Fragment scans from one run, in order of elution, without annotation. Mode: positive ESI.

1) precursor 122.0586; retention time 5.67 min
mz,intensity
105.038,100
122.060,29
106.041,5

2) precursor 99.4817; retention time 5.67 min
mz,intensity
96.980,100
87.981,22
97.977,11

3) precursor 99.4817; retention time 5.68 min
mz,intensity
96.981,100
87.976,31
79.013,11
88.975,11
86.979,10
97.976,9
76.907,7

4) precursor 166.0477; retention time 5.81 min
mz,intensity
124.050,100
166.049,85
143.958,18
125.039,12
147.053,12
138.077,11
148.049,11
84.917,9
150.028,9
125.943,9
126.039,8
123.057,7
140.079,7
149.043,7

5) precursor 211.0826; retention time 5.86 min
mz,intensity
211.082,100
86.071,17
154.025,8
183.093,8
98.027,6
114.057,4
153.026,3
168.087,3
138.089,2
192.944,2
144.001,2
199.793,2
195.058,2
147.949,2

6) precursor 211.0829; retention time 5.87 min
mz,intensity
211.084,100
86.070,14
138.087,12
168.030,8
155.038,8
183.097,6
110.027,6
84.939,5
153.048,4
98.030,4
167.101,4
119.023,4
194.066,3
154.031,3

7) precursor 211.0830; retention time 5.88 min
mz,intensity
211.084,100
86.070,19
183.094,15
138.085,10
155.114,8
194.060,6
98.032,6
84.937,5
121.040,5
154.030,5
86.051,5
150.894,4
164.059,4
167.099,4

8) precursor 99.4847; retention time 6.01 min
mz,intensity
96.982,100
80.950,10
97.049,10
88.000,9
89.122,5
92.920,5

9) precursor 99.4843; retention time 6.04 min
mz,intensity
96.982,100
87.980,16
97.947,9
97.981,8

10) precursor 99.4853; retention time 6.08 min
mz,intensity
96.983,100
88.980,23
87.984,14
78.979,13
97.976,11
97.965,9

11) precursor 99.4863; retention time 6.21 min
mz,intensity
96.985,100
87.980,50
97.983,24
87.997,17

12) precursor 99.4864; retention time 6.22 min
mz,intensity
96.984,100
87.981,24
97.098,18
97.980,13
74.918,12
88.975,12

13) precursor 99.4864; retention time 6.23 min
mz,intensity
96.983,100
87.981,42
97.008,17
97.981,13
87.961,10

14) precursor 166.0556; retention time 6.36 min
mz,intensity
124.054,100
166.058,41
125.053,12
120.045,12
80.925,9
143.955,9
107.030,8
84.938,5
119.930,4
125.017,4

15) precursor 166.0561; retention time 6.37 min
mz,intensity
124.056,100
166.057,58
125.050,27
148.049,12
82.045,9
117.930,9
102.921,6
136.953,5
84.943,5

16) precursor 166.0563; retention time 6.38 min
mz,intensity
166.056,100
124.056,59
125.059,16
125.040,14
121.046,7
138.947,7
98.029,6
84.042,6
96.018,5
78.907,5
107.036,5
137.066,5
161.968,5
148.046,5

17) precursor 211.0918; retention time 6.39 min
mz,intensity
211.090,100
86.074,35
98.034,11
114.068,8
138.096,8
119.028,8
150.031,8
155.041,8
153.094,7
100.053,6
183.104,6
124.079,6
91.940,5
110.034,5

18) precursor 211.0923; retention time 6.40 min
mz,intensity
211.095,100
86.074,15
98.036,12
183.109,10
137.033,9
97.984,6
150.029,5
168.033,5
195.044,5
111.994,5
132.998,4
151.056,4
164.081,4
155.033,3

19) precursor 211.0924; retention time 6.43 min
mz,intensity
211.092,100
98.036,22
86.078,18
138.093,8
183.105,6
144.980,5
168.061,5
155.121,5
167.032,4
194.073,4
165.037,4
139.099,3
168.022,3
109.044,3

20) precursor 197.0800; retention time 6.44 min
mz,intensity
197.079,100
169.095,10
155.047,6
97.036,5
126.898,5
98.033,4
101.996,4
124.082,4
117.951,4
149.927,4
154.034,4
151.055,4
121.044,3
152.040,3

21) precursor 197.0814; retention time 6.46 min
mz,intensity
197.081,100
169.092,10
124.082,8
86.076,7
154.036,6
153.915,6
118.914,5
154.064,5
151.076,5
83.908,4
143.935,4
154.107,4
172.928,4
174.904,4

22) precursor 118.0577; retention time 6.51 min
mz,intensity
118.059,100
94.919,11
112.926,7
114.940,4
76.920,4
94.987,4
106.008,4
75.919,4
95.929,3
102.922,2

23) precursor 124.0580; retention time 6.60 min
mz,intensity
124.057,100
106.048,12
115.936,1
103.928,1
80.034,1
78.929,1
116.946,1

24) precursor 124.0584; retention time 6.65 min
mz,intensity
124.058,100
106.046,10
83.040,4
105.022,2
108.017,1

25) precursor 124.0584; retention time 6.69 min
mz,intensity
124.059,100
83.042,8
106.049,4
108.047,2
107.037,2
116.943,1
121.929,1
84.027,1

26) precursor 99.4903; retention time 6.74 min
mz,intensity
96.988,100
87.985,27
97.984,8
97.957,4
88.983,4

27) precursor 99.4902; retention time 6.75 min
mz,intensity
96.987,100
87.984,47
97.986,33
78.982,24
86.988,17
97.112,15
92.913,14
83.976,12
76.916,9

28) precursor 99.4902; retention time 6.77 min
mz,intensity
96.988,100
87.985,74
97.986,20
74.918,9
88.982,9
95.988,9
92.930,7

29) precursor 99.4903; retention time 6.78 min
mz,intensity
96.987,100
97.984,49
87.983,23
88.004,8
92.930,8

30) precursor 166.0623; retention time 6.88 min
mz,intensity
124.061,100
166.065,71
79.036,12
148.052,10
84.028,9
122.058,9
83.042,7
137.943,7
139.091,7
123.056,6
125.054,5
138.071,5

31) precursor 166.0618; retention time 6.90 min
mz,intensity
124.061,100
166.063,70
125.063,34
83.043,17
125.046,15
149.035,8
107.034,7
112.033,7

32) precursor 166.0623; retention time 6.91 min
mz,intensity
166.063,100
124.059,84
125.056,16
95.911,10
120.057,8
123.066,7
82.009,7
137.082,6
125.042,5
140.085,5
137.058,4
135.019,3

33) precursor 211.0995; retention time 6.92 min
mz,intensity
211.100,100
138.095,14
173.020,11
94.046,9
193.065,9
146.068,8
154.024,8
183.051,8
150.046,7
98.037,7
168.041,6
181.806,6
140.077,6
194.077,6

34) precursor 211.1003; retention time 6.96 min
mz,intensity
211.100,100
138.096,23
86.078,21
98.040,21
168.040,13
154.036,10
127.062,8
169.056,8
155.083,6
167.124,6
166.074,6
171.073,5

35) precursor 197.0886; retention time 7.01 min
mz,intensity
197.088,100
80.033,10
169.097,8
109.054,5
151.093,4
98.034,4
125.042,4
154.033,4
174.948,4
86.066,4
100.055,4
158.059,3
142.941,3
140.046,3

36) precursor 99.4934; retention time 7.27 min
mz,intensity
96.992,100
87.989,43
95.996,12
97.988,9

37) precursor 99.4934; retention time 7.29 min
mz,intensity
96.990,100
87.988,25
97.987,11
88.494,9
99.494,7

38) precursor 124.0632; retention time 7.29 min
mz,intensity
124.063,100
83.019,2
106.049,1
115.940,1
82.048,1
83.046,1
105.049,1

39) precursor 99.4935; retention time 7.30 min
mz,intensity
96.992,100
97.990,13
87.989,9

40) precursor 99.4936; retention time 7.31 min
mz,intensity
96.989,100
87.986,38
97.985,15

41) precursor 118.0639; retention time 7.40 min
mz,intensity
118.064,100
94.926,15
113.002,7
76.920,5
78.916,5
116.003,4
115.945,4
112.933,3

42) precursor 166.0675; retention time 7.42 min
mz,intensity
124.064,100
166.068,79
84.031,9
149.044,8
148.059,8
81.051,7
137.045,7
123.947,5
149.083,5
151.019,5
125.059,5
126.046,4
120.059,4
150.082,3

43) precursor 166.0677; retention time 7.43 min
mz,intensity
166.069,100
124.063,59
125.059,10
140.048,9
120.056,9
143.951,8
80.933,7
148.064,7
123.055,6
139.094,6
107.044,6

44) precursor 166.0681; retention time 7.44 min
mz,intensity
166.067,100
124.064,89
125.051,15
125.065,12
107.041,7
127.034,7
149.049,6
150.044,6
121.062,6
123.060,4
126.043,4
113.080,4
84.029,4
148.061,4

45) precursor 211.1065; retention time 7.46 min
mz,intensity
211.107,100
154.046,11
85.029,10
150.040,9
151.907,9
183.125,9
139.103,8
126.032,8
98.038,6
169.051,5
125.010,5
147.023,4
168.035,4
194.050,4

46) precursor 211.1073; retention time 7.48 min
mz,intensity
211.107,100
86.081,38
183.118,21
98.045,19
165.077,13
119.033,12
138.100,10
113.089,9
87.086,8
99.045,7
154.049,7
155.053,7
168.052,7
140.116,5

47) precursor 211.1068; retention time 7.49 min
mz,intensity
211.106,100
114.069,15
153.039,14
98.042,12
86.081,8
153.134,7
140.119,7
138.103,7
183.126,6
154.026,5
119.042,4
192.101,4
168.111,4

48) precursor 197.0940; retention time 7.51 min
mz,intensity
197.096,100
169.105,12
154.031,10
124.091,9
98.040,8
155.045,8
173.937,7
179.023,7
174.943,7
151.097,7
113.047,6
166.013,6

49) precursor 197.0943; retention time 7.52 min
mz,intensity
197.093,100
169.109,19
138.036,12
181.058,12
187.927,11
129.057,11
155.052,11
150.027,10
180.045,10
138.086,9
85.020,8
99.043,7

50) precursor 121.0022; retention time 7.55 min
mz,intensity
105.051,100
103.036,14
96.973,13
97.992,9
96.994,7
75.929,5
95.034,5

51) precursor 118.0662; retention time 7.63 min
mz,intensity
118.066,100
104.921,8
76.920,6

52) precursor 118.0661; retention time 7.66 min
mz,intensity
118.066,100
76.922,22
105.050,8

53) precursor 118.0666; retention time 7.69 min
mz,intensity
118.065,100
99.082,10
76.921,9
103.936,6
114.961,5

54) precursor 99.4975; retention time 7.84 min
mz,intensity
96.994,100
87.988,24
90.995,8
97.989,8

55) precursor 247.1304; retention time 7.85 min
mz,intensity
124.066,100
206.106,13
145.944,8
240.849,7
197.966,7
205.075,6
166.089,6
149.071,6
148.060,5
207.114,4

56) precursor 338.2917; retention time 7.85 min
mz,intensity
338.292,100
156.116,19
114.076,12
81.055,11
107.069,10
142.104,10
121.083,9
321.268,9
139.092,9
226.213,8
294.834,8
303.235,8
110.087,7
84.995,7

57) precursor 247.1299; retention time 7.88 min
mz,intensity
124.068,100
148.062,14
137.966,11
107.022,9
117.936,8
118.930,8
120.061,8
125.072,8
165.088,7
216.042,7
235.883,7
163.942,6
202.061,6
229.072,6

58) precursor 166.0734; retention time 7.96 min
mz,intensity
166.074,100
124.070,82
148.066,17
83.049,14
107.045,12
84.029,9
124.038,8
125.066,7
113.056,6
109.056,5
107.988,5
137.081,5
84.010,4
120.034,4

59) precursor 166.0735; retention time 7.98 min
mz,intensity
166.073,100
124.068,85
125.063,10
148.066,8
120.061,6
81.030,5
123.074,4
127.043,4
84.029,4
96.033,3
150.042,3
138.094,3
139.057,3

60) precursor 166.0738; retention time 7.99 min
mz,intensity
166.075,100
124.068,97
84.032,14
148.069,13
125.061,10
125.076,9
120.059,7
83.042,7
107.950,5
135.076,4
126.051,4
133.056,4
150.069,3

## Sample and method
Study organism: Escherichia coli
MS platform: maXis 4G
Material: culture supernatant
Medium: tryptic soy broth
Extract: solid-phase extraction, methanol eluate
Title: AMG Bloom Attack
Repository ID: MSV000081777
